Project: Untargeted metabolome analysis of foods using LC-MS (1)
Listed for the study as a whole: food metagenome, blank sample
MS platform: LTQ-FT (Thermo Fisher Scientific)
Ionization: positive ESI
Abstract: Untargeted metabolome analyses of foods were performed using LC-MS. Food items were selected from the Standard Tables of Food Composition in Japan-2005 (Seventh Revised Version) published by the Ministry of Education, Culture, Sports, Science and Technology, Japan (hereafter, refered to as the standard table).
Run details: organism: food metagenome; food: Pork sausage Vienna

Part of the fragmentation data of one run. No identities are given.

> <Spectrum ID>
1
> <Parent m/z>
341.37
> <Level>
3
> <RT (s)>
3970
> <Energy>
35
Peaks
135.066 <100>
165.101 <95>
123.111 <85>
120.816 <79>
179.087 <77>
215.389 <64>
249.561 <64>
285.207 <22>

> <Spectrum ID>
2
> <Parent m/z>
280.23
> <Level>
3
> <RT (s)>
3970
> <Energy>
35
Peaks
262.266 <100>
250.364 <66>
263.170 <21>
209.220 <9>
121.056 <8>
191.058 <7>
245.174 <6>
135.060 <6>
109.028 <6>
90.948 <5>
107.032 <5>
123.111 <4>
92.959 <4>
96.904 <4>
154.231 <4>
175.137 <4>
95.113 <3>
147.033 <3>
161.094 <3>
137.170 <3>
148.911 <3>
118.942 <2>
132.952 <2>
104.935 <2>
189.294 <2>
252.405 <2>
238.539 <2>
167.127 <2>

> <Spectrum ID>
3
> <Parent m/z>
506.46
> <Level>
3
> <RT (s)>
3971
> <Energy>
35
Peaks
447.411 <100>
419.104 <4>
162.990 <4>
311.360 <4>
497.380 <2>
433.120 <2>
360.351 <2>

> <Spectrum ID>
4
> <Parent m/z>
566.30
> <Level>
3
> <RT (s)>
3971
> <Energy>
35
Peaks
342.383 <100>
341.640 <49>
421.242 <4>
173.137 <3>
182.374 <2>
538.367 <1>

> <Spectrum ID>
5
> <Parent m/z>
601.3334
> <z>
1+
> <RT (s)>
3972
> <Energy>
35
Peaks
583.327 <100>
536.776 <43>
582.312 <27>
531.463 <18>
301.362 <15>
331.406 <15>
592.922 <13>
455.156 <12>
578.706 <11>
269.071 <10>
528.534 <9>
184.114 <9>
299.328 <9>
557.556 <9>
564.370 <9>
555.249 <8>
581.137 <8>
563.100 <7>
556.569 <7>
315.209 <7>
472.896 <7>
584.395 <6>
537.533 <6>
498.095 <5>
565.249 <5>
592.149 <5>
586.357 <5>
569.375 <5>

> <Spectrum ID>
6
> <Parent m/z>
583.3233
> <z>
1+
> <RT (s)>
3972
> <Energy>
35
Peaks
565.258 <100>
341.314 <40>
421.463 <1>

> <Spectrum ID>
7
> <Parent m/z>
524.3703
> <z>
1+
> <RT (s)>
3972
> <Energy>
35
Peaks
506.405 <100>
184.045 <9>
507.040 <3>
492.130 <2>
478.839 <1>
491.424 <1>
408.001 <1>
457.338 <1>

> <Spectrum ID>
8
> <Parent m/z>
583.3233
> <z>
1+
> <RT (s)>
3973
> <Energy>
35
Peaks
565.313 <100>
566.325 <74>
342.415 <27>
341.375 <21>
297.105 <6>
299.367 <3>
523.510 <3>
538.305 <2>
421.320 <2>
548.178 <2>
544.251 <2>
340.386 <2>
539.560 <2>
568.215 <1>
510.188 <1>
567.023 <1>

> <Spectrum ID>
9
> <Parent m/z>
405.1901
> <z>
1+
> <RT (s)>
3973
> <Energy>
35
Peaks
387.274 <100>
369.343 <9>
313.820 <8>
355.375 <5>
251.214 <3>
305.144 <2>
345.218 <2>
338.287 <2>
263.263 <2>
374.047 <2>
377.709 <2>
225.269 <1>
396.317 <1>
343.243 <1>
362.901 <1>

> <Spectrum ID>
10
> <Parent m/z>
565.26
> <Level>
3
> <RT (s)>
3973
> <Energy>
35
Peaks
341.424 <100>
547.262 <2>
410.917 <2>
502.372 <2>

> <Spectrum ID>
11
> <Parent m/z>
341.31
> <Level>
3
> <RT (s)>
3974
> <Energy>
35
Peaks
285.366 <100>
108.915 <66>
193.274 <42>
173.084 <35>
122.976 <30>
185.410 <29>
137.104 <25>
110.910 <24>
232.352 <20>
247.234 <18>
229.245 <17>
167.018 <17>
125.149 <15>

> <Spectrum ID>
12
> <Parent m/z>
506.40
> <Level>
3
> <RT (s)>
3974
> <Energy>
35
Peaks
447.406 <100>
311.390 <10>
409.599 <7>
479.845 <4>
488.185 <3>
419.342 <3>
343.178 <3>
489.126 <2>
459.975 <2>
195.207 <1>
391.306 <1>
162.927 <1>

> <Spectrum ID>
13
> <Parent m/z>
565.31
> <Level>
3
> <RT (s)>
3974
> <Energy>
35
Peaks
341.431 <100>
421.594 <4>
547.440 <3>
353.186 <2>
492.289 <1>
537.571 <1>

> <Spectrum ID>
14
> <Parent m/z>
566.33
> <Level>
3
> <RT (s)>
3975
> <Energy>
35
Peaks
342.449 <100>
341.663 <18>
548.499 <12>

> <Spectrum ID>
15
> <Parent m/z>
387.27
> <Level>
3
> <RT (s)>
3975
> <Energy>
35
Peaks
369.254 <100>
265.162 <5>
181.059 <3>
354.067 <3>
208.818 <3>
167.143 <2>
249.188 <2>
207.104 <2>
233.171 <2>
317.267 <2>
342.374 <1>
122.861 <1>
195.316 <1>

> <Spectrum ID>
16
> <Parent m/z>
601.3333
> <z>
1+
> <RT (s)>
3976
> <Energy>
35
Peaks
537.005 <100>
583.317 <92>
582.146 <22>
565.433 <12>
463.195 <12>
487.235 <11>
558.715 <11>
555.262 <11>
455.505 <10>
526.767 <9>
592.301 <8>
554.647 <7>
515.664 <7>
301.199 <6>
556.457 <6>
305.061 <6>
529.370 <6>
575.896 <5>
509.410 <5>
570.593 <4>
543.291 <4>
498.471 <4>
345.054 <4>
528.203 <4>
285.235 <3>
394.939 <3>
574.080 <3>
559.721 <3>

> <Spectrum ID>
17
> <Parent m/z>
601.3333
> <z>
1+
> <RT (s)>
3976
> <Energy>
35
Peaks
537.211 <100>
584.410 <54>
583.467 <39>
560.914 <20>
566.185 <15>
593.323 <14>
538.068 <13>
306.192 <10>
328.243 <8>
564.329 <7>
558.071 <7>
393.955 <6>
570.346 <6>
571.147 <6>
477.225 <5>
538.877 <5>
283.073 <5>
588.397 <5>
299.368 <4>
192.998 <4>
411.997 <4>
567.238 <4>
557.050 <4>
403.318 <4>
402.433 <4>
302.264 <3>
261.167 <3>
573.597 <3>

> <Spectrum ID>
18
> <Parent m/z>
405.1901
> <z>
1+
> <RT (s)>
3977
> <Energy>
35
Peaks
387.114 <100>
356.336 <7>
338.285 <6>
337.320 <4>
313.785 <4>
369.285 <3>
359.995 <2>
341.281 <2>
349.332 <1>
387.737 <1>
307.180 <1>
377.123 <1>
251.133 <1>
390.213 <1>
200.915 <1>

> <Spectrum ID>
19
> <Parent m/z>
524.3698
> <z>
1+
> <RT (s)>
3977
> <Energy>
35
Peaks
506.420 <100>
184.057 <8>
258.132 <1>

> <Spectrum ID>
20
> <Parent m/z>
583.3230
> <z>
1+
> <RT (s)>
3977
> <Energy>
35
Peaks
565.311 <100>
566.347 <92>
342.316 <23>
341.279 <20>
402.164 <5>
568.735 <4>
421.979 <2>
428.049 <2>
343.205 <2>
575.881 <2>
433.161 <1>
519.822 <1>
470.272 <1>
349.397 <1>
526.352 <1>
574.966 <1>
317.207 <1>
521.192 <1>

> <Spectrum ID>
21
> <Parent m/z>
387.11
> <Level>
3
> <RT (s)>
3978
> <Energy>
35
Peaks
369.235 <100>
180.989 <8>
357.207 <3>
233.192 <2>
250.324 <2>
369.906 <2>
339.992 <2>
265.147 <2>
151.229 <2>
195.153 <2>
135.094 <2>
133.145 <1>
123.248 <1>
354.016 <1>
131.118 <1>
305.213 <1>
165.944 <1>

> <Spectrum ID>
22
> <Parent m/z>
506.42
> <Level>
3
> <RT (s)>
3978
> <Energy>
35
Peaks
447.333 <100>
311.370 <8>
491.496 <3>
298.321 <2>
460.250 <2>
488.204 <1>
265.107 <1>
166.181 <1>
324.350 <1>

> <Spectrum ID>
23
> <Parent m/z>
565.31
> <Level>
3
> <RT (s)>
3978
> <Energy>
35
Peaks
341.382 <100>
421.204 <2>

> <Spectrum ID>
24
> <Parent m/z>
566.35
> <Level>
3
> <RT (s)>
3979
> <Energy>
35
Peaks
342.389 <100>
341.414 <71>
548.445 <9>
422.361 <4>
421.673 <3>
506.286 <2>

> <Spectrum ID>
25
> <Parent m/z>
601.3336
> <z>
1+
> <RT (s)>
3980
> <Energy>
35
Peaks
537.185 <100>
584.357 <80>
528.377 <38>
583.618 <35>
538.013 <35>
592.478 <27>
529.845 <23>
560.934 <16>
593.339 <15>
525.285 <15>
299.240 <13>
585.099 <12>
530.496 <9>
376.401 <9>
556.144 <9>
539.344 <8>
596.632 <7>
301.240 <7>
566.389 <7>
514.384 <6>
548.104 <6>
571.381 <6>
464.392 <5>
506.337 <5>
296.190 <5>
208.889 <4>
343.258 <4>
277.758 <4>

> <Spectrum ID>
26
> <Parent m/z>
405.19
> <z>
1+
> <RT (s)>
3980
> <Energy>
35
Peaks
387.172 <100>
359.245 <7>
396.222 <5>
265.330 <4>
251.228 <4>
180.914 <3>
277.256 <3>
355.067 <3>
161.053 <2>
301.026 <2>
370.276 <2>
298.102 <2>
377.172 <1>

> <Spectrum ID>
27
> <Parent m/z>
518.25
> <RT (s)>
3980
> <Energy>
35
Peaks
500.103 <100>
350.263 <29>
501.265 <27>
469.175 <26>
447.452 <20>
483.419 <18>
405.237 <16>
482.464 <15>
413.395 <14>
473.129 <14>
366.849 <14>
332.203 <14>
384.190 <13>
338.991 <12>
502.250 <12>
260.039 <10>
474.235 <10>
446.238 <10>
463.054 <9>
194.232 <9>
508.950 <8>
347.100 <8>
316.754 <7>
279.187 <6>
336.133 <5>
256.134 <5>
351.147 <5>
318.996 <5>

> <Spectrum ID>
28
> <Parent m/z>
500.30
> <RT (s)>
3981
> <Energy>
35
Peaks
482.149 <100>
464.268 <33>
359.395 <10>
483.298 <4>
441.801 <4>
307.140 <4>
321.150 <3>
467.482 <3>
456.400 <3>
406.357 <2>
372.070 <2>
415.219 <2>
190.045 <2>
343.887 <2>
437.444 <2>
242.212 <2>
369.234 <2>
440.381 <1>
263.274 <1>
267.263 <1>
465.348 <1>
491.458 <1>
404.229 <1>
462.212 <1>

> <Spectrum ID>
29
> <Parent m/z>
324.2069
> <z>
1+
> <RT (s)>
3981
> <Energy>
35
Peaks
268.167 <100>
212.116 <4>
306.355 <2>

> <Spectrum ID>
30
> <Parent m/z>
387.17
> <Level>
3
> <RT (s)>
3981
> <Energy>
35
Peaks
369.251 <100>
181.060 <7>
233.055 <4>
195.135 <4>
337.306 <3>
356.313 <3>
187.273 <2>
264.950 <2>
339.224 <2>
250.996 <1>

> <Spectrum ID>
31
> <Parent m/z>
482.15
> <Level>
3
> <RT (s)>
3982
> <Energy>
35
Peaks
464.438 <100>
472.935 <18>
378.243 <12>
351.038 <11>
444.825 <8>
197.911 <7>
452.171 <5>

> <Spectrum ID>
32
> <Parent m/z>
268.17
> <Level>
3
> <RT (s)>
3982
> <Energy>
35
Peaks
212.075 <100>
252.087 <6>

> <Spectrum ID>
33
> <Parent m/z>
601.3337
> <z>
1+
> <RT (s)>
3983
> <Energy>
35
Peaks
536.890 <100>
583.829 <91>
569.531 <40>
575.691 <34>
537.552 <28>
252.181 <23>
256.231 <22>
573.486 <18>
331.187 <17>
583.012 <15>
181.833 <14>
473.306 <12>
400.390 <11>
464.413 <11>
372.650 <11>
402.483 <10>
584.710 <10>
302.029 <10>
399.653 <8>
566.370 <7>
405.214 <6>
295.879 <6>
415.936 <5>

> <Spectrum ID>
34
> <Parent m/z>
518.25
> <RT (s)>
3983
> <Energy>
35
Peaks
500.348 <100>
482.185 <49>
414.781 <40>
358.438 <31>
499.566 <25>
394.473 <25>
417.414 <18>
297.158 <17>
371.089 <17>
462.245 <13>
504.367 <13>
404.365 <13>
503.329 <11>
293.227 <10>
433.349 <10>
237.201 <9>
501.205 <9>
382.263 <9>
179.158 <7>
274.012 <6>

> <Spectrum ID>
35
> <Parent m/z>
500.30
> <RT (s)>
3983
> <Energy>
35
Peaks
482.327 <100>
464.316 <43>
481.692 <20>
483.327 <10>
468.850 <8>
454.230 <5>
459.088 <5>
467.352 <4>
268.274 <4>
459.884 <4>
456.190 <4>
470.450 <3>
486.350 <3>
492.389 <3>
433.343 <2>
398.412 <2>
267.094 <2>
405.218 <2>
415.030 <2>
369.383 <2>
226.853 <2>
371.230 <2>
451.126 <1>
411.296 <1>
465.142 <1>
347.287 <1>

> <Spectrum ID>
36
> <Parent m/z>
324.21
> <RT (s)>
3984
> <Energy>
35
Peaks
268.104 <100>
212.062 <3>
306.174 <2>
307.125 <1>

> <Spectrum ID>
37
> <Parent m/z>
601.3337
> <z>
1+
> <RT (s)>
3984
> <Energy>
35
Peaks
585.300 <100>
571.306 <42>
594.864 <42>
577.612 <32>
535.580 <28>
399.152 <27>
469.435 <23>
471.002 <21>
474.997 <21>
466.354 <21>
459.262 <20>
514.244 <20>
594.019 <19>
441.146 <17>
358.303 <14>
527.317 <13>
422.222 <13>
479.337 <13>
411.061 <11>
575.034 <10>
427.876 <9>
234.072 <8>
302.184 <7>
490.130 <6>
398.309 <6>
182.225 <5>
375.391 <5>
567.979 <5>

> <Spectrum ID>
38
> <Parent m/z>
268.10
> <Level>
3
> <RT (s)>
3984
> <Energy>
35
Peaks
212.056 <100>
252.230 <7>
184.090 <2>

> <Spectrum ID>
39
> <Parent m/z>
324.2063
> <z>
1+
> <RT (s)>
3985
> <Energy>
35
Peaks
268.156 <100>
212.027 <4>
306.197 <2>
179.886 <2>
105.873 <2>
307.230 <1>

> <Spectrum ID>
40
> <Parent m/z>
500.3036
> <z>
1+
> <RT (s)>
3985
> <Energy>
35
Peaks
482.114 <100>
464.409 <54>
369.231 <8>
465.384 <4>
483.095 <4>
457.553 <4>
478.778 <4>
439.372 <3>
339.080 <3>
394.859 <3>
473.694 <2>
372.115 <2>
472.910 <2>
428.310 <2>
467.653 <2>
403.441 <2>
344.972 <1>
491.657 <1>
496.127 <1>
133.134 <1>
315.184 <1>
490.854 <1>
445.315 <1>

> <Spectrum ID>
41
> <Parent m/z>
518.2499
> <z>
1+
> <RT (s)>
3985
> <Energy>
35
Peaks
500.143 <100>
509.049 <71>
193.093 <51>
502.219 <44>
324.168 <39>
421.473 <33>
403.035 <30>
499.286 <27>
190.171 <25>
501.186 <19>
332.128 <18>
319.210 <18>
401.683 <17>
323.209 <16>
330.650 <16>
405.256 <15>
420.440 <15>
487.343 <14>
465.086 <13>
371.175 <12>
398.984 <11>
468.871 <11>
483.393 <11>
255.034 <11>
149.843 <10>
503.002 <10>
277.320 <9>
462.086 <8>

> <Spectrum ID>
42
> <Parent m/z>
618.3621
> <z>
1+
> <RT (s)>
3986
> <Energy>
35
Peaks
604.404 <100>
565.417 <70>
600.549 <64>
581.984 <59>
509.584 <46>
556.283 <41>
511.273 <37>
557.980 <35>
583.166 <34>
478.498 <29>
554.052 <26>
532.647 <25>
389.230 <25>
479.200 <21>
405.030 <20>
469.162 <19>
398.274 <17>
587.672 <17>
546.449 <14>
590.552 <14>
549.598 <14>
560.116 <13>
449.146 <12>
268.719 <12>
422.224 <10>
327.088 <10>
475.341 <9>
418.858 <7>

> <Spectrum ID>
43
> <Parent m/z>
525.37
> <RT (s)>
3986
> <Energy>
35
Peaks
506.475 <100>
507.570 <65>
184.128 <16>
490.292 <12>
446.106 <10>
370.158 <7>
431.353 <5>
281.300 <4>
205.001 <4>
462.822 <3>
315.270 <3>
515.927 <3>
480.328 <3>
335.219 <2>
498.885 <2>
433.654 <2>
465.653 <2>
464.316 <1>
447.862 <1>
489.175 <1>

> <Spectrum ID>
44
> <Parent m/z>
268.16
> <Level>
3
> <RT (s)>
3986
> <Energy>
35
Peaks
212.013 <100>
252.212 <6>

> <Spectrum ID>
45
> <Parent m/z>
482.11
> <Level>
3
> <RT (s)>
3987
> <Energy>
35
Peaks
464.356 <100>
357.462 <34>
463.569 <25>
408.333 <25>
446.249 <17>
467.920 <14>
293.303 <9>

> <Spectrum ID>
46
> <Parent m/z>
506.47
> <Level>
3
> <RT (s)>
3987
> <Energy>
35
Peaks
447.409 <100>
448.453 <77>
323.516 <6>
395.267 <3>
180.903 <3>
463.291 <3>
311.063 <2>
489.433 <1>

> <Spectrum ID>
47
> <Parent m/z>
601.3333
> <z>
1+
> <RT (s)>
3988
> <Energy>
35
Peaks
585.151 <100>
594.432 <53>
513.167 <39>
595.403 <23>
440.318 <22>
555.326 <21>
441.263 <19>
556.836 <19>
422.136 <17>
537.298 <17>
280.021 <15>
451.190 <15>
490.139 <15>
586.537 <14>
469.184 <13>
481.277 <13>
566.251 <11>
407.457 <11>
539.717 <11>
565.122 <10>
505.451 <8>
497.260 <5>
510.886 <4>
486.215 <3>
537.921 <3>
322.755 <2>

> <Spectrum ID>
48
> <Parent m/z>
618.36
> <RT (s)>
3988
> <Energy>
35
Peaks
600.078 <100>
608.896 <47>
332.232 <47>
537.047 <32>
610.428 <28>
392.100 <28>
472.867 <28>
529.502 <24>
587.218 <20>
307.107 <18>
489.498 <18>
308.793 <18>
487.109 <17>
333.052 <12>
433.441 <12>
249.110 <11>
541.452 <10>
418.290 <8>
590.332 <8>
557.489 <8>
572.891 <8>
299.369 <7>
479.998 <7>
591.466 <6>
216.843 <5>
576.381 <5>
450.188 <3>
582.464 <3>

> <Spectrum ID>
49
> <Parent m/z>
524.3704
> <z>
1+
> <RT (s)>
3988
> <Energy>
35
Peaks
506.442 <100>
507.435 <88>
184.041 <24>
490.197 <14>
508.560 <4>
371.058 <3>
467.352 <3>
495.674 <3>
411.869 <3>
445.825 <2>
185.079 <2>
452.312 <2>
397.425 <2>
353.255 <2>
359.353 <2>
352.332 <1>
401.095 <1>
349.337 <1>
480.185 <1>

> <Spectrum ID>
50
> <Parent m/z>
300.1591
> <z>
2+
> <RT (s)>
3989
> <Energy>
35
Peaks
215.050 <100>
282.346 <34>
173.048 <32>
281.306 <16>
283.188 <13>
111.948 <11>
197.149 <6>
164.132 <6>
291.182 <5>
258.442 <4>
269.054 <4>
238.250 <3>
264.998 <3>
285.024 <3>
257.178 <3>
264.124 <3>
388.897 <2>
200.333 <2>
268.101 <2>
255.231 <2>
306.131 <2>
254.198 <2>
236.493 <1>
212.384 <1>
267.156 <1>
189.232 <1>
174.869 <1>
273.133 <1>

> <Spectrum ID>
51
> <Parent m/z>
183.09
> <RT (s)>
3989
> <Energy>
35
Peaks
164.884 <100>
146.920 <42>
151.066 <38>
128.922 <10>
141.822 <8>
122.920 <3>
154.956 <3>
